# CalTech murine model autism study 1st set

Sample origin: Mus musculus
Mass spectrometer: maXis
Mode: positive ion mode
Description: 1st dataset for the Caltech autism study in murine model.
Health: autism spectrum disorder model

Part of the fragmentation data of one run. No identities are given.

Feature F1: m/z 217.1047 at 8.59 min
133.9249  75
135.1146  67
151.9350  94
170.9478  52
176.9516  176
192.9671  67
213.0106  75
217.1056  999

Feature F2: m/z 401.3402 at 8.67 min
121.1007  99
123.1180  157
131.0868  161
145.1028  125
149.1291  103
159.1203  197
176.0067  107
177.1281  121
188.0080  90
188.9090  125
211.1475  99
219.0427  125
228.0714  161
231.2109  72
253.1932  130
271.2009  67
295.1895  63
297.1301  76
324.9485  63
336.0724  112
340.2067  85
355.1635  90
358.4398  94
365.3210  90
383.3407  116
384.3177  99
399.2642  305
401.3434  999

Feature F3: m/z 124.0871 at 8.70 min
116.9749  47
124.0869  999

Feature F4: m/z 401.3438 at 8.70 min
97.1008  41
135.1138  31
142.9868  44
147.1173  49
151.1465  44
153.0702  54
157.1107  55
175.1141  44
176.1169  40
199.1476  32
202.1662  57
205.1926  31
211.1485  40
212.0337  34
213.1611  31
216.9672  35
217.1602  34
257.1981  35
261.1623  44
279.9232  32
355.3187  49
367.3331  34
377.7353  37
377.9956  73
381.2401  49
383.3293  132
384.3207  32
401.3414  999

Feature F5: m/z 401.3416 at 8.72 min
121.1038  59
129.1037  84
137.1283  65
147.1163  143
169.0975  68
175.1100  84
185.1354  87
190.8975  68
191.1437  53
202.9030  62
213.1589  59
220.0385  84
220.0926  78
229.9246  87
248.9665  75
301.2458  53
331.2153  93
335.8055  53
355.8855  121
359.7271  152
361.2159  56
365.3067  65
372.2395  68
376.8584  62
383.3259  65
384.3303  180
399.2744  75
401.3427  999

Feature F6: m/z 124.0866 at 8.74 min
123.0554  140
123.0821  133
124.0394  133
124.0855  999

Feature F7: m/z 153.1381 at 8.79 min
118.9390  79
123.0794  89
125.9617  79
133.9360  96
135.0312  60
142.9629  69
149.9707  69
153.1366  999

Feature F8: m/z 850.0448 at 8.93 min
145.0524  75
158.9853  62
184.0731  246
190.9049  60
198.8544  54
205.1960  70
207.1072  75
230.0516  62
241.1559  57
274.0851  60
285.9400  65
303.9860  62
327.9803  57
361.2168  60
389.8990  85
463.2295  106
485.2139  62
593.1732  67
649.5078  70
655.9678  62
675.9816  104
683.4261  75
807.8848  67
808.0012  999
809.0020  91
847.5699  60
848.5115  75
850.0444  210

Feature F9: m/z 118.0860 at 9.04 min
116.9714  214
117.9586  137
117.9806  86
118.0858  999

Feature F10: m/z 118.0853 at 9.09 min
76.9276  97
118.0865  999

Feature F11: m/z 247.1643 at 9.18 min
101.0571  71
124.0876  999
125.0833  160
186.1134  74
190.1181  71
203.1329  137
221.1551  123

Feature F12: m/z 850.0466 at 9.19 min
184.0714  219
185.0729  92
223.0159  89
230.0061  82
236.9567  89
237.9401  99
257.0890  103
257.9468  123
266.0084  82
277.2142  89
305.9787  123
344.0242  96
363.3017  92
385.2526  89
412.2837  89
469.9511  113
486.9297  86
526.1871  92
593.0063  82
650.5479  89
665.5207  181
670.8973  89
675.9773  140
806.5266  92
808.0032  999
809.0282  205
848.5209  150
850.0491  619

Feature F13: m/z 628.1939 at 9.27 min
87.0456  67
124.0387  71
149.0412  71
167.0489  82
223.0630  273
224.0596  175
225.0414  457
241.0907  82
281.0496  136
282.0461  98
283.0380  87
285.0079  141
286.0159  75
297.0782  144
299.0613  492
355.0714  672
356.0702  207
357.0732  95
360.0291  67
361.0304  96
371.1010  999
372.1042  229
373.0995  162
412.9999  55
445.1253  338
446.1143  96
548.6112  55
625.3953  128

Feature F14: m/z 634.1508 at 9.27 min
169.0547  61
169.8294  61
209.0147  59
223.0598  48
224.0649  103
240.0763  50
269.8155  52
278.1228  44
299.0799  59
301.0560  113
333.8917  46
356.0542  46
357.0643  69
358.0630  57
359.9483  71
372.1015  81
373.0883  48
374.0664  44
374.0985  44
375.0928  63
423.9533  50
431.0925  65
447.1163  61
448.1263  46
483.1631  52
561.6420  48
631.4908  44
634.1485  999

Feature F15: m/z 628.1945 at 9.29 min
167.0528  136
207.0358  69
223.0619  665
224.0658  69
225.0430  618
241.0811  94
266.9731  69
268.9812  114
281.0530  196
285.0093  310
286.0071  83
297.0834  103
297.1088  94
298.0775  83
299.0566  279
299.0945  129
355.0730  758
356.0688  120
357.0711  91
359.0235  118
360.0214  98
361.0298  78
371.1004  999
372.1017  328
373.0944  163
429.0927  80
445.1205  267
625.8128  69

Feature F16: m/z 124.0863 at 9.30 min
115.9181  30
124.0867  999

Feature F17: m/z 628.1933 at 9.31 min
91.0583  120
167.0549  200
168.0712  116
207.0366  197
223.0624  378
224.0649  107
225.0409  220
225.0806  107
264.7105  113
281.0503  136
285.0091  284
286.0083  246
297.0957  107
299.0589  482
341.2983  178
355.0644  410
356.0688  242
357.0696  181
359.0234  152
360.0262  110
371.0981  999
372.0993  184
373.1003  236
445.1139  171
446.1159  120
596.3277  110
625.4030  213
625.9448  123

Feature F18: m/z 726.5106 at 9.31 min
125.0030  55
134.0613  24
169.1949  25
184.0735  999
197.0677  34
264.2632  34
288.9211  21
292.0991  38
329.2495  21
391.2873  25
520.5026  41
681.4694  21
724.5267  40
726.5079  349

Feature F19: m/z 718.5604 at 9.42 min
125.0011  66
137.1291  21
184.0727  999
184.1905  24
256.0827  24
274.0942  25
292.1027  30
308.2963  26
480.9195  21
577.4755  50
577.5214  236
578.5258  89

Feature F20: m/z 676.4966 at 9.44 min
86.0987  31
95.0834  29
146.0923  36
175.1494  23
184.0732  999
185.0768  121
186.0789  24
246.0801  28
250.1689  27
268.8217  27
313.2692  68
314.2784  65
364.2610  50
365.2511  26
397.7388  22
407.0287  37
420.3004  42
423.1276  36
436.2849  29
462.0793  50
475.2433  21
535.5078  27
547.9193  31
596.0474  44
645.1302  21
676.5015  476

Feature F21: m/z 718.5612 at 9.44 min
125.0031  34
135.1171  28
137.1301  25
184.0730  999
185.0770  87
274.0854  24
285.8159  21
336.2495  23
466.1678  21
468.2362  24
476.2798  23
550.7061  24
571.4885  24
577.5167  277
578.5121  42
578.5533  29
716.5125  26
718.5679  384

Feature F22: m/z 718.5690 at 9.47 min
86.0951  77
124.9979  52
133.0787  20
168.0917  20
184.0255  20
184.0731  999
185.0733  56
215.0515  21
238.2338  26
264.2722  20
313.2743  20
345.2072  22
415.2994  23
428.7378  20
486.2151  23
535.4901  20
577.5200  312
578.5170  131
716.5590  46
718.5757  458

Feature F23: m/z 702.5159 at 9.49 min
125.0015  62
129.0914  21
135.1190  24
137.0997  27
167.1489  30
184.0734  999
185.0768  112
311.2573  35
313.2263  34
313.2731  177
314.2737  25
339.2936  73
340.2885  25
364.2552  39
390.2810  41
391.2846  27
561.5245  54
562.5297  34
636.8546  21
699.0647  22
702.5114  334

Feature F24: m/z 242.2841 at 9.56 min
85.1022  172
137.1506  40
138.0867  57
231.8655  60
242.2814  999

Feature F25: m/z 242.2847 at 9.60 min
135.1553  38
161.9689  79
172.0976  120
173.0776  72
180.9979  82
226.1402  79
228.8909  75
242.2863  999

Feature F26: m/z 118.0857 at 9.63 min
76.9341  163
91.9510  145
118.0879  999

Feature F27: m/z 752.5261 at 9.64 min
85.1022  36
124.9991  45
146.9785  30
157.0983  33
184.0722  999
185.0758  157
186.0767  49
262.2406  32
264.2700  60
279.2736  35
294.3144  40
306.2621  29
307.2966  51
345.0035  29
361.2726  171
362.2732  39
545.4586  37
570.6042  62
576.5795  38
577.5165  73
578.5148  55
613.5438  58
708.0184  38
724.5179  33
748.5798  45
749.5376  59
750.5502  63
752.5272  334

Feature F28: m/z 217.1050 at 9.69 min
107.9657  108
176.9519  104
198.1844  46
213.1056  112
217.1051  999

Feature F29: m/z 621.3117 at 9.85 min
141.1758  47
159.0785  70
175.0178  55
213.1570  55
215.1402  55
223.0166  47
223.0532  361
227.0961  48
243.1702  55
267.1133  47
271.2064  99
279.1121  335
280.1182  47
297.1277  76
321.0337  62
335.1758  66
336.1805  52
352.1320  44
356.9586  44
453.1274  190
478.9793  44
509.1291  47
509.1861  323
510.1817  186
565.2422  295
566.2475  123
567.2467  51
621.3117  999

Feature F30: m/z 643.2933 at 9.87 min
135.0018  45
178.1212  38
184.0680  35
191.0822  32
222.9980  32
224.1003  31
233.1856  40
235.0479  26
243.8966  43
251.1200  32
260.9713  38
281.1103  25
284.8131  37
346.8189  46
399.9598  29
460.0630  45
500.9299  29
511.1898  29
516.0977  37
569.1878  43
617.1806  29
617.9978  49
623.3568  32
634.0312  32
640.4072  118
640.9130  89
641.3873  38
643.2902  999

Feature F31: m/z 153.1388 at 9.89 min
125.1002  131
153.1376  999

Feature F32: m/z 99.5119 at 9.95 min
89.9481  361
96.5137  860
97.0075  999
99.5136  916

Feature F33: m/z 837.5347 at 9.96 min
95.0859  24
125.0006  55
131.0871  25
145.0962  29
183.9983  28
184.0730  999
185.0752  83
186.0792  34
199.1538  24
207.9978  28
283.9965  30
354.2932  24
385.2664  36
398.2679  51
399.2770  24
651.5381  308
652.5431  191
653.5455  123
654.5463  41
655.5710  25
695.5043  225
696.4533  25
696.5076  92
697.5010  41
783.5694  26
834.6025  237
835.6007  166
837.5391  141

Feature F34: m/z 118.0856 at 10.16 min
76.9346  92
118.0865  999

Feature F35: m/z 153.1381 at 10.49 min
152.0582  136
152.0799  57
152.1073  86
152.1206  108
153.0615  43
153.1048  67
153.1372  999

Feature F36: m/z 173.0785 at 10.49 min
128.1051  102
173.0768  999

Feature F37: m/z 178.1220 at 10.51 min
91.0556  198
119.0495  429
121.0401  101
121.0988  82
132.0866  104
137.1007  41
178.1246  999

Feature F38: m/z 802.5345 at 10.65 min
86.0960  51
87.0994  40
124.9987  51
139.0717  34
146.9819  385
164.9956  74
171.1179  34
184.0726  999
204.1774  31
311.2534  74
489.2363  32
521.4485  34
544.4407  29
597.4819  72
598.4810  33
619.4674  522
620.4832  122
625.5211  29
743.3450  32
743.4677  318
744.4159  35
744.4665  123
745.4937  39
798.5544  66
799.5222  69
800.4049  37
800.5842  47
802.5413  783

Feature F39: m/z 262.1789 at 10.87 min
128.0620  134
164.1065  85
206.1128  81
262.1807  999

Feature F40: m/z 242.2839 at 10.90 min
85.1020  56
202.1093  68
223.1252  89
242.2809  999

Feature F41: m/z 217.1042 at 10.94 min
128.1431  107
135.9263  89
169.9480  129
200.1160  71
217.1021  999

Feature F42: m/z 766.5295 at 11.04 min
131.0848  20
145.0997  22
184.0728  219
185.0741  54
186.0787  43
239.2333  26
282.2767  40
313.2746  54
354.2780  39
385.2718  20
578.5248  42
623.5040  999
624.5060  461
625.5103  97
626.5129  25
762.5939  70
763.6012  64
764.5220  601
766.5353  59

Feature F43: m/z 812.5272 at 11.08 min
120.9647  46
124.9990  38
146.9825  110
164.0087  159
184.0726  999
185.0753  100
207.9963  120
341.3052  162
625.5152  41
627.5326  425
628.5391  114
629.5477  49
630.5557  37
649.5170  106
671.4996  304
672.5060  164
675.5292  36
749.5239  35
750.5101  47
769.4783  106
770.4734  66
808.5067  53
808.5731  152
809.5018  37
809.5850  183
810.4929  67
810.6009  500
812.5270  791

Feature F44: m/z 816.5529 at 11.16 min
120.9674  70
123.1156  66
184.0715  572
185.0767  100
186.0759  65
331.2856  82
341.3105  209
389.3073  243
627.5312  439
628.5406  271
629.5480  139
649.5152  105
650.5202  77
671.5049  288
672.5063  191
674.5164  66
675.5331  999
676.5406  442
677.5490  99
769.4968  84
770.4810  183
812.5250  362
813.5284  743
813.6036  107
813.6906  79
814.5082  95
814.5562  78
816.5562  611

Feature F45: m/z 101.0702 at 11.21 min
89.0004  67
94.0602  59
101.0710  999

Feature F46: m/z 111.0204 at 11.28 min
88.0023  816
97.0068  999
100.0142  583
106.0137  932
109.0208  799

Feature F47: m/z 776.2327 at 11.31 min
125.0027  71
146.9810  261
184.0724  999
209.0236  76
223.0615  185
225.0524  89
281.0494  106
283.0413  74
285.0135  122
297.0811  101
299.0617  283
300.0617  139
341.0216  89
355.0692  478
356.0644  206
357.0636  104
359.0284  168
371.0995  283
372.0943  317
389.1043  99
429.0895  101
445.1125  158
595.4739  89
719.4482  155
723.4993  86
729.4727  188
772.5049  325
776.2399  82

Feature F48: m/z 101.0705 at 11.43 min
98.0064  104
101.0704  999

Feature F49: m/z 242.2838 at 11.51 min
90.9703  148
133.9726  72
184.8808  69
202.9946  65
233.8950  65
242.2850  999

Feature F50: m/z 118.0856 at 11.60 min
92.9477  57
118.0846  999

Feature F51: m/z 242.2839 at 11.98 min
111.1143  74
152.8115  52
170.0884  108
176.1277  137
178.9598  71
205.1539  123
221.0140  97
225.1423  78
242.2849  999
